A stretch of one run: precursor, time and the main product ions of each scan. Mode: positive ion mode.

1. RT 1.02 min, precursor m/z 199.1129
{"peaks": [[83.062, 68], [86.098, 168], [110.072, 999], [111.077, 77], [125.071, 39], [153.102, 168], [156.076, 47], [166.060, 80], [178.132, 54], [181.108, 37]]}

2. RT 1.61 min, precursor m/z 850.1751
{"peaks": [[86.098, 72], [229.154, 999], [230.158, 142], [231.170, 184], [232.173, 27], [474.184, 25], [622.031, 84], [848.284, 21]]}

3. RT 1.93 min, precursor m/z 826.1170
{"peaks": [[159.090, 22], [188.070, 386], [189.075, 47], [205.098, 126], [622.029, 999], [623.029, 117]]}

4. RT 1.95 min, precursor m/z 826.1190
{"peaks": [[146.062, 28], [188.071, 341], [189.073, 38], [205.097, 134], [622.029, 999], [623.032, 168], [624.034, 21]]}

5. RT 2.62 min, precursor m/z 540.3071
{"peaks": [[86.098, 183], [200.140, 695], [201.143, 103], [215.139, 999], [216.141, 135], [228.135, 146], [308.197, 164], [316.185, 110], [409.244, 153], [537.301, 137]]}

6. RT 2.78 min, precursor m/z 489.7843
{"peaks": [[86.097, 223], [173.131, 455], [226.118, 365], [229.156, 999], [230.158, 98], [326.208, 530], [327.209, 126], [340.161, 559], [425.252, 139], [453.246, 247]]}

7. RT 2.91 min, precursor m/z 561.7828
{"peaks": [[136.076, 999], [217.135, 367], [230.111, 83], [235.145, 592], [245.132, 212], [252.098, 75], [263.140, 166], [430.715, 123], [431.218, 87], [519.257, 84]]}

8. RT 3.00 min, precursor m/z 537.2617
{"peaks": [[136.072, 386], [198.115, 327], [216.122, 580], [262.107, 275], [313.152, 999], [343.166, 348], [361.177, 227], [495.242, 582], [495.744, 674], [496.249, 271]]}

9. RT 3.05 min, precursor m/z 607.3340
{"peaks": [[136.076, 157], [183.148, 105], [185.164, 160], [213.087, 164], [213.159, 97], [230.114, 999], [231.114, 97], [245.126, 120], [337.224, 311], [365.218, 180]]}

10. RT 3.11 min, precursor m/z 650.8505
{"peaks": [[173.129, 140], [201.122, 272], [213.087, 83], [230.113, 999], [231.118, 110], [300.191, 258], [337.222, 203], [365.218, 210], [594.320, 86], [609.339, 107]]}

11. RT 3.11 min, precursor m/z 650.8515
{"peaks": [[173.129, 95], [201.124, 194], [213.089, 86], [230.114, 999], [231.115, 154], [300.193, 271], [337.224, 230], [365.219, 145], [594.321, 160], [609.342, 102]]}

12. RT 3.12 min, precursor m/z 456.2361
{"peaks": [[120.081, 67], [136.076, 999], [137.079, 95], [217.132, 66], [235.144, 538], [263.141, 80], [292.129, 91], [325.173, 91], [383.233, 72], [405.211, 181]]}

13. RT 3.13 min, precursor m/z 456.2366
{"peaks": [[120.082, 130], [136.076, 999], [137.079, 84], [195.081, 42], [229.154, 60], [235.145, 233], [245.135, 85], [383.230, 47], [405.214, 102], [439.193, 71]]}

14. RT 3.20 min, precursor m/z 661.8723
{"peaks": [[169.133, 90], [245.114, 999], [246.114, 169], [342.181, 163], [397.245, 212], [398.251, 102], [455.271, 87], [496.313, 189], [583.321, 256], [593.362, 92]]}

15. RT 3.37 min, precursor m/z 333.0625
{"peaks": [[120.079, 175], [130.064, 999], [160.021, 163], [176.015, 175], [208.032, 194], [269.243, 159], [285.116, 159], [289.952, 171], [306.158, 137], [331.230, 140]]}

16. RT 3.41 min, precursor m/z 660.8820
{"peaks": [[197.129, 217], [199.107, 314], [227.104, 454], [296.196, 373], [342.184, 186], [344.181, 999], [345.186, 219], [395.263, 211], [583.327, 368], [584.330, 214]]}

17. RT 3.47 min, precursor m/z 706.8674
{"peaks": [[84.079, 137], [187.143, 152], [230.114, 999], [312.156, 145], [365.212, 183], [383.233, 175], [411.223, 567], [594.321, 148], [609.330, 232], [644.019, 350]]}

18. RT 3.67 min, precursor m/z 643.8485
{"peaks": [[199.112, 90], [227.101, 405], [229.119, 82], [297.175, 100], [342.175, 153], [344.180, 999], [345.189, 245], [455.263, 203], [583.323, 362], [584.314, 202]]}

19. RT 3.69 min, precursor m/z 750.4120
{"peaks": [[86.099, 179], [197.133, 177], [200.139, 294], [228.137, 176], [245.113, 999], [246.113, 155], [342.186, 175], [455.262, 154], [583.328, 321], [584.333, 170]]}

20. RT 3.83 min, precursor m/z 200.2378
{"peaks": [[76.929, 120], [91.056, 200], [97.093, 155], [116.143, 999], [116.982, 185], [117.147, 235], [126.053, 112], [175.152, 110], [176.979, 160], [200.236, 989]]}

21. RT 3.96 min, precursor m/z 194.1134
{"peaks": [[77.039, 48], [107.050, 479], [124.110, 69], [125.070, 59], [132.071, 94], [135.045, 999], [153.005, 69], [167.040, 38], [172.945, 50], [175.084, 50]]}

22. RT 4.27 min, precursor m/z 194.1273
{"peaks": [[91.053, 71], [98.061, 121], [105.008, 84], [107.049, 778], [108.059, 74], [132.998, 91], [135.045, 999], [136.049, 67], [138.954, 89], [166.974, 72]]}

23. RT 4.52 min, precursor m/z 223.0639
{"peaks": [[114.055, 325], [158.970, 267], [191.000, 458], [192.006, 471], [193.002, 318], [196.974, 229], [203.019, 242], [207.032, 999], [208.033, 299], [209.009, 725]]}

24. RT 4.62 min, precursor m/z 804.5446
{"peaks": [[100.041, 143], [163.072, 131], [211.147, 210], [305.169, 172], [361.190, 123], [367.726, 121], [463.993, 133], [521.947, 123], [567.355, 123], [804.540, 999]]}

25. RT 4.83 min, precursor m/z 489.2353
{"peaks": [[80.949, 590], [411.218, 211], [414.077, 170], [431.270, 997], [433.233, 247], [447.244, 999], [453.255, 873], [454.260, 433], [465.257, 572], [489.233, 258]]}

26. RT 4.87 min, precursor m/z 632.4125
{"peaks": [[337.250, 46], [355.263, 999], [356.268, 277], [373.275, 304], [374.278, 51], [431.276, 172], [432.274, 60], [447.242, 188], [465.253, 285], [466.255, 78]]}

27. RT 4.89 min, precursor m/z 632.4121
{"peaks": [[355.263, 999], [356.268, 233], [373.273, 280], [374.278, 81], [431.279, 202], [447.243, 201], [448.245, 62], [465.251, 274], [466.259, 76], [483.262, 72]]}

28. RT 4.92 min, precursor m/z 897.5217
{"peaks": [[80.949, 80], [431.277, 97], [432.279, 68], [453.258, 156], [454.260, 103], [471.264, 81], [489.234, 999], [490.241, 356], [491.233, 488], [492.240, 90]]}

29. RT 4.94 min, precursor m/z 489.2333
{"peaks": [[80.949, 999], [141.111, 122], [393.211, 141], [429.235, 214], [431.274, 450], [447.239, 518], [448.247, 181], [453.256, 530], [465.248, 720], [483.269, 125]]}

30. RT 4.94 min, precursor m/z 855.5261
{"peaks": [[357.697, 69], [432.282, 75], [447.242, 209], [448.244, 102], [453.257, 110], [465.249, 474], [483.266, 192], [590.829, 70], [769.407, 77], [855.527, 999]]}

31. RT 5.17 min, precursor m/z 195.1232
{"peaks": [[84.958, 40], [98.061, 65], [107.052, 134], [108.052, 58], [119.093, 47], [125.037, 47], [129.020, 43], [135.044, 999], [136.048, 58], [180.122, 37]]}

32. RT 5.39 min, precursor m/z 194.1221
{"peaks": [[107.050, 489], [107.148, 31], [121.075, 70], [130.078, 42], [135.044, 999], [136.045, 122], [167.934, 87], [194.120, 97]]}

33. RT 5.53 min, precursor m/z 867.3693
{"peaks": [[158.963, 29], [255.739, 36], [404.866, 40], [437.197, 63], [438.198, 42], [453.167, 999], [454.174, 258], [455.169, 101], [456.187, 41], [462.955, 30]]}

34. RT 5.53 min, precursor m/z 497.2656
{"peaks": [[83.062, 360], [84.082, 88], [124.993, 75], [213.012, 78], [295.084, 70], [334.875, 73], [435.848, 83], [437.196, 999], [438.189, 191], [439.204, 97]]}

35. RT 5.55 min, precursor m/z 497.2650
{"peaks": [[83.064, 261], [90.978, 126], [128.953, 178], [180.993, 97], [204.869, 90], [301.070, 93], [351.011, 97], [435.243, 109], [437.196, 999], [438.196, 152]]}

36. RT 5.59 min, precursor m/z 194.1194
{"peaks": [[85.078, 49], [95.059, 51], [98.062, 73], [107.049, 461], [125.004, 61], [135.044, 999], [136.050, 102], [166.096, 54], [173.013, 77], [194.122, 96]]}

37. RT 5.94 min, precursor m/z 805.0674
{"peaks": [[357.279, 21], [415.282, 999], [416.285, 210], [417.289, 26], [433.292, 173], [434.296, 33]]}

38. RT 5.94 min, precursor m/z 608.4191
{"peaks": [[339.264, 69], [357.279, 999], [358.283, 287], [359.284, 85], [403.270, 54], [412.778, 64], [431.250, 97], [432.254, 49], [449.259, 241], [467.267, 120]]}

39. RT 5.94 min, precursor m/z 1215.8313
{"peaks": [[431.257, 93], [432.264, 21], [437.265, 124], [823.539, 999], [824.542, 560], [825.547, 181], [826.549, 21], [829.557, 191], [830.561, 67]]}

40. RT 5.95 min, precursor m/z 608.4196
{"peaks": [[215.178, 64], [339.270, 55], [357.280, 999], [358.282, 222], [403.266, 57], [431.248, 202], [432.248, 59], [449.262, 260], [467.269, 93], [608.427, 77]]}

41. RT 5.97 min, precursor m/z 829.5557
{"peaks": [[415.279, 108], [416.278, 37], [433.303, 31], [437.196, 220], [437.263, 999], [438.192, 32], [438.267, 206], [439.265, 33], [758.510, 26], [829.556, 80]]}

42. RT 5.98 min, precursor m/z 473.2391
{"peaks": [[80.948, 999], [395.211, 101], [415.281, 342], [416.285, 246], [431.250, 185], [432.251, 99], [437.269, 510], [438.263, 151], [447.231, 284], [449.261, 312]]}

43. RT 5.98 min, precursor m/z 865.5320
{"peaks": [[80.949, 222], [357.275, 60], [415.285, 75], [437.266, 297], [473.241, 999], [473.314, 33], [474.247, 194], [475.238, 371], [476.247, 51], [823.534, 35]]}

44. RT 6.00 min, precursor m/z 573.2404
{"peaks": [[157.080, 107], [184.075, 92], [193.097, 88], [415.279, 134], [436.280, 127], [437.263, 999], [438.269, 167], [449.253, 85], [526.918, 95], [551.213, 88]]}

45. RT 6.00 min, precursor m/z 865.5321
{"peaks": [[80.949, 152], [82.946, 59], [437.262, 228], [438.260, 67], [473.240, 999], [473.466, 38], [474.246, 260], [475.237, 381], [476.243, 91], [648.203, 38]]}

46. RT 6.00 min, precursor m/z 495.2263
{"peaks": [[90.977, 75], [202.023, 59], [244.865, 104], [387.127, 60], [429.652, 111], [432.247, 63], [437.261, 999], [438.267, 220], [475.005, 81], [478.307, 72]]}

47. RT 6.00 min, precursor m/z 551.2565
{"peaks": [[137.067, 110], [140.068, 260], [157.084, 89], [257.143, 101], [283.197, 84], [321.263, 112], [357.272, 103], [437.262, 999], [438.267, 257], [505.245, 321]]}

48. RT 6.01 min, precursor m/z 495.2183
{"peaks": [[120.987, 105], [158.965, 144], [165.137, 103], [213.085, 80], [395.180, 90], [432.191, 86], [437.260, 999], [438.268, 216], [450.909, 101], [495.214, 210]]}

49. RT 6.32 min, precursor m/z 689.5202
{"peaks": [[128.953, 47], [158.963, 55], [226.951, 65], [242.846, 47], [264.927, 59], [326.816, 47], [397.141, 47], [622.047, 89], [687.001, 46], [689.514, 999]]}

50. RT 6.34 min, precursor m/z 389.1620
{"peaks": [[138.986, 117], [167.103, 127], [211.026, 311], [229.037, 239], [247.045, 999], [269.039, 125], [287.057, 223], [305.065, 275], [323.079, 400], [324.088, 158]]}

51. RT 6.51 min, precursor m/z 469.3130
{"peaks": [[135.117, 108], [179.029, 84], [200.973, 79], [203.140, 141], [224.879, 86], [368.346, 89], [387.203, 108], [397.248, 158], [451.194, 79], [469.317, 999]]}

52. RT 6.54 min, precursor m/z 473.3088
{"peaks": [[128.956, 97], [132.968, 139], [133.031, 116], [158.960, 102], [184.888, 189], [200.948, 163], [224.877, 102], [394.143, 104], [409.192, 106], [473.308, 999]]}

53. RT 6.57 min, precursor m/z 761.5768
{"peaks": [[90.983, 132], [137.060, 97], [158.966, 106], [184.074, 660], [207.010, 109], [216.922, 158], [226.945, 98], [346.791, 97], [662.621, 93], [761.571, 999]]}

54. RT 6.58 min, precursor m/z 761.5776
{"peaks": [[90.977, 218], [158.964, 203], [184.074, 593], [200.953, 128], [226.956, 280], [264.921, 148], [310.239, 141], [582.866, 123], [691.554, 128], [761.572, 999]]}

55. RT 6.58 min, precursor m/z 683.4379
{"peaks": [[128.955, 144], [216.926, 175], [218.918, 115], [270.988, 90], [274.139, 87], [283.991, 90], [341.024, 85], [378.921, 94], [418.925, 81], [683.438, 999]]}

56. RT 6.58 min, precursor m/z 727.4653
{"peaks": [[140.070, 72], [156.016, 75], [226.955, 78], [252.876, 118], [256.969, 85], [310.122, 74], [346.305, 77], [426.770, 82], [571.105, 77], [727.468, 999]]}

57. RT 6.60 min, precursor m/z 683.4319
{"peaks": [[107.082, 69], [133.069, 73], [223.058, 71], [226.948, 66], [341.023, 133], [346.781, 80], [351.196, 79], [355.849, 80], [648.211, 68], [683.438, 999]]}

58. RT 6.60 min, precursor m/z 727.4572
{"peaks": [[270.249, 103], [285.069, 82], [320.859, 127], [322.971, 76], [388.852, 215], [412.284, 80], [424.773, 80], [524.942, 87], [568.630, 87], [727.463, 999]]}

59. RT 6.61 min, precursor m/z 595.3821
{"peaks": [[184.888, 291], [199.096, 72], [200.952, 81], [207.107, 50], [210.053, 43], [312.324, 48], [320.852, 55], [380.208, 60], [525.280, 43], [595.382, 999]]}

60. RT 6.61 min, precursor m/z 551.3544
{"peaks": [[170.091, 61], [184.887, 127], [205.120, 81], [231.132, 70], [243.118, 58], [280.898, 63], [325.032, 64], [344.791, 61], [345.239, 108], [551.361, 999]]}

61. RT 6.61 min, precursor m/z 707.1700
{"peaks": [[200.950, 87], [219.212, 79], [226.950, 225], [233.040, 108], [348.336, 93], [350.951, 83], [371.231, 100], [471.202, 142], [606.068, 81], [707.167, 999]]}

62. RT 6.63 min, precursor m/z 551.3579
{"peaks": [[80.949, 107], [163.111, 107], [214.014, 122], [283.216, 105], [321.208, 125], [348.146, 153], [416.798, 130], [437.257, 171], [493.326, 115], [551.353, 999]]}

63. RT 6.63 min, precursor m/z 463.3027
{"peaks": [[77.007, 101], [80.949, 173], [141.091, 106], [158.963, 152], [162.909, 101], [184.888, 87], [283.176, 74], [331.168, 113], [399.287, 81], [463.303, 999]]}

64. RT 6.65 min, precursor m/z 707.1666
{"peaks": [[90.975, 67], [158.967, 71], [159.082, 87], [252.872, 98], [336.910, 67], [364.928, 67], [414.099, 96], [438.198, 67], [705.507, 129], [707.168, 999]]}

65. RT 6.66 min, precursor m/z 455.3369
{"peaks": [[158.978, 32], [184.890, 147], [186.888, 33], [217.158, 38], [231.208, 49], [251.175, 53], [252.969, 33], [382.335, 39], [453.370, 46], [455.333, 999]]}

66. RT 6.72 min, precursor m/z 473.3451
{"peaks": [[80.948, 58], [121.099, 54], [135.002, 57], [200.954, 125], [213.048, 47], [226.872, 51], [299.261, 54], [471.317, 47], [471.339, 58], [473.344, 999]]}

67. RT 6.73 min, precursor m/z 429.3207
{"peaks": [[90.977, 531], [111.116, 109], [121.027, 82], [149.136, 103], [158.028, 86], [158.963, 923], [222.885, 76], [226.951, 509], [427.322, 121], [429.319, 999]]}

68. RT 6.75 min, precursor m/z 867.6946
{"peaks": [[184.076, 376], [200.949, 223], [208.002, 226], [226.954, 623], [683.647, 191], [684.630, 531], [685.631, 373], [806.651, 240], [808.617, 999], [867.702, 240]]}

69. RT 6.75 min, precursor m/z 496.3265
{"peaks": [[90.976, 371], [147.003, 141], [156.954, 104], [158.961, 387], [226.952, 999], [242.252, 118], [253.180, 118], [265.184, 121], [287.067, 114], [496.331, 677]]}

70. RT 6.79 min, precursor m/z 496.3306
{"peaks": [[90.977, 299], [136.004, 93], [158.964, 515], [184.078, 167], [212.238, 110], [226.952, 999], [240.275, 87], [452.285, 85], [494.474, 89], [496.327, 335]]}

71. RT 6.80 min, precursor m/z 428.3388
{"peaks": [[90.977, 999], [148.001, 117], [158.944, 140], [158.967, 817], [207.212, 137], [226.950, 410], [319.302, 225], [396.122, 112], [411.397, 165], [426.416, 107]]}

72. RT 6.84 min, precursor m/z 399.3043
{"peaks": [[91.053, 67], [130.050, 67], [274.880, 71], [299.165, 75], [315.024, 88], [330.836, 80], [397.019, 80], [397.271, 147], [397.419, 96], [399.310, 999]]}

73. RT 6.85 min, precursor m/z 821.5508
{"peaks": [[124.997, 70], [184.073, 999], [185.080, 281], [200.951, 84], [216.921, 106], [226.950, 175], [268.983, 74], [764.593, 72], [817.689, 114], [821.553, 512]]}

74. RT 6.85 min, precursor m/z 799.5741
{"peaks": [[184.075, 999], [185.078, 149], [200.953, 156], [226.953, 220], [336.921, 142], [355.264, 790], [356.259, 147], [388.849, 155], [456.834, 166], [710.521, 147]]}

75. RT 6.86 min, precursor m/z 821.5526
{"peaks": [[147.118, 49], [184.073, 999], [185.073, 130], [200.955, 111], [226.952, 110], [431.273, 52], [472.864, 43], [764.594, 63], [811.666, 40], [821.555, 382]]}

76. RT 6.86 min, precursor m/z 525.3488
{"peaks": [[90.978, 94], [183.064, 87], [240.053, 87], [252.874, 198], [264.951, 117], [283.256, 162], [448.808, 87], [522.599, 155], [523.554, 100], [525.351, 999]]}

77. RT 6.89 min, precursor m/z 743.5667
{"peaks": [[200.951, 406], [226.948, 95], [264.931, 109], [269.855, 44], [332.922, 50], [336.924, 250], [358.838, 44], [404.921, 146], [472.903, 80], [743.567, 999]]}

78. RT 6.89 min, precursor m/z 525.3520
{"peaks": [[184.892, 488], [200.948, 116], [226.954, 121], [252.874, 506], [254.883, 114], [320.860, 146], [321.862, 221], [362.140, 148], [522.599, 376], [525.353, 999]]}

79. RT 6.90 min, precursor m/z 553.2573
{"peaks": [[158.966, 36], [184.885, 28], [216.922, 52], [226.950, 29], [285.186, 25], [419.179, 67], [420.184, 32], [550.631, 177], [551.631, 53], [553.256, 999]]}

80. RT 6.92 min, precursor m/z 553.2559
{"peaks": [[90.977, 109], [158.965, 89], [200.953, 33], [216.922, 58], [241.077, 35], [308.141, 33], [550.630, 196], [551.128, 50], [551.587, 39], [553.257, 999]]}

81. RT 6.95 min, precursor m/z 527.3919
{"peaks": [[90.979, 25], [158.963, 12], [184.890, 24], [200.951, 9], [252.873, 9], [283.266, 24], [320.862, 17], [525.343, 16], [525.858, 13], [527.392, 999]]}

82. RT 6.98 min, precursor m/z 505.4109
{"peaks": [[82.945, 102], [83.062, 134], [107.968, 115], [145.124, 127], [182.894, 113], [184.889, 999], [223.156, 106], [252.877, 210], [270.989, 138], [437.269, 152]]}

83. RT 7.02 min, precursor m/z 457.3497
{"peaks": [[88.082, 61], [119.086, 55], [162.977, 71], [184.888, 171], [252.880, 78], [416.973, 98], [437.229, 78], [455.334, 144], [455.755, 58], [457.348, 999]]}

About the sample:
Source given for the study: multiple bacteria species
Instrument: maXis
Preparation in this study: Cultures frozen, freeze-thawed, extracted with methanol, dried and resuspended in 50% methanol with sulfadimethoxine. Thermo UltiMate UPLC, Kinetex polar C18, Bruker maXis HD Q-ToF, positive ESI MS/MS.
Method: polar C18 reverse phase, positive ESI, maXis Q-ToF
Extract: methanol
Time: 72 h anaerobic incubation
Medium: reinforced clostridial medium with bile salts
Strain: Phascolarctobacterium sp. 3_1_syn4
Material: bacterial culture
Project: Human-associated bacteria cultured with bile acids
